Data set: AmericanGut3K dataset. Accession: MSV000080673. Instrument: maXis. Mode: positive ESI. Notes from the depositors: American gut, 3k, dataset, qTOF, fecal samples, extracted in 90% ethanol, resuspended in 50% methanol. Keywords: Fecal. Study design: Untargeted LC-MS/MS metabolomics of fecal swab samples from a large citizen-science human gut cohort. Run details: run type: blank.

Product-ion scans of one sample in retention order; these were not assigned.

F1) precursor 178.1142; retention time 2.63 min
#Ion m/z	rel. int.
119.0465	100
155.9721	53
77.0079	34
142.9527	29
124.0875	28
163.9942	24
120.0526	22
125.9640	19
161.9845	19
95.0156	15
158.9627	15

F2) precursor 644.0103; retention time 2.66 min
#Ion m/z	rel. int.
644.0109	100
602.0211	27
640.9977	19
642.0031	19
581.9992	14
355.0591	11
173.0088	11
248.9025	11
409.8839	11
369.7759	10
504.9342	10
578.8411	9
310.9312	8
419.9376	8

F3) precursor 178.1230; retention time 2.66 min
#Ion m/z	rel. int.
178.1241	100
119.0479	21
120.0523	12
158.9675	10
92.0561	7
117.0663	7
136.9338	7
137.9416	7
163.1335	7
150.9727	7
135.9399	6
168.0273	6
89.0539	6
155.9756	5

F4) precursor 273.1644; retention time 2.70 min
#Ion m/z	rel. int.
273.1660	100
270.9212	11
151.9785	7
238.0370	7
139.0751	5
123.0453	5
250.9399	5

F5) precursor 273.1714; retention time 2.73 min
#Ion m/z	rel. int.
273.1686	100
246.9948	10
184.9851	9
230.2475	8
207.0149	8
166.9921	7
232.1219	6
271.2377	6
250.9745	5

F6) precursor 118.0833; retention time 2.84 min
#Ion m/z	rel. int.
118.0862	100
115.0557	20
90.8999	6

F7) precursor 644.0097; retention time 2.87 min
#Ion m/z	rel. int.
644.0103	100
641.0003	34
455.9961	13
580.9155	12
602.0198	12
274.9162	11
202.9588	9
555.0869	9
622.0386	9
621.0875	9
641.2471	9
298.3250	9
498.9957	9
584.2382	9

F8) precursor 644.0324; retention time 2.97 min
#Ion m/z	rel. int.
641.0001	100
602.0273	53
641.5009	30
528.9134	29
319.0622	26
328.0023	26
331.0104	25
145.0509	24
187.0310	24
192.0665	24
519.9834	22
542.9324	22
561.6293	22
618.8942	21

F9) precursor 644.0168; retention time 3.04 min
#Ion m/z	rel. int.
644.0139	100
602.0262	19
641.0000	11
566.6333	11
641.3003	11
579.3257	9
451.5394	9
622.0273	9
177.9988	9
415.9809	9
308.1965	9
357.2439	9
625.0230	8
448.7676	8

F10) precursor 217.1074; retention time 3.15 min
#Ion m/z	rel. int.
217.1036	100
194.9366	7
197.9361	5
181.1506	5
212.9967	5
124.0869	4
151.9355	4
184.9551	4
198.1791	4
199.1723	4
202.1226	4
199.1376	3

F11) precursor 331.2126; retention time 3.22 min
#Ion m/z	rel. int.
281.0859	100
329.1924	78
172.0198	67
283.8913	63
296.9378	57
202.9193	53
263.0856	53
189.0953	47
275.1032	47
307.2075	45
107.0494	43
251.1594	43
149.0602	41
313.1857	41

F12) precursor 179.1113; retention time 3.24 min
#Ion m/z	rel. int.
119.0490	100
150.0140	19
91.0541	15
171.0245	14
